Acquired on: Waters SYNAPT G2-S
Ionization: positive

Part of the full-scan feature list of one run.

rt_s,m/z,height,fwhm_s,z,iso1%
97,286.891,1.2e2,52,-,-
97,230.955,1.1e2,9,-,-
98,194.924,1.6e2,54,-,-
98,201.866,1.4e2,15,-,-
98,177.912,1.3e2,18,-,-
98,127.979,1.0e2,27,-,-
98,172.974,8.8e1,15,-,-
98,220.937,8.7e1,9,-,-
98,146.905,8.7e1,11,-,-
98,230.868,8.6e1,11,-,-
98,212.902,8.2e1,15,-,-
98,198.924,7.9e1,26,-,-
100,158.041,2.4e2,6,-,-
100,278.834,1.7e2,17,-,-
100,197.151,1.5e2,8,-,-
100,274.881,1.4e2,7,-,-
100,216.941,1.4e2,79,-,-
100,224.927,1.4e2,9,-,-
100,296.844,1.3e2,44,-,-
100,209.928,1.2e2,24,-,-
100,108.958,1.2e2,11,-,-
100,207.985,1.1e2,15,-,-
101,186.922,1.3e2,13,-,-
101,117.946,1.3e2,23,-,-
101,282.883,1.0e2,7,-,-
101,157.083,1.0e2,14,-,-
101,142.963,8.7e1,33,-,-
101,245.077,8.5e1,12,-,-
102,223.064,1.7e2,18,-,-
102,139.963,1.1e2,27,-,-
102,266.888,1.1e2,9,-,-
103,191.085,2.3e2,16,-,-
103,196.133,1.6e2,22,-,-
103,277.077,1.3e2,10,-,-
103,212.934,1.2e2,11,-,-
103,102.948,8.3e1,16,-,-
104,264.914,1.4e2,8,-,-
104,172.939,1.1e2,6,-,-
104,220.904,1.1e2,27,-,-
104,185.029,1.1e2,11,-,-
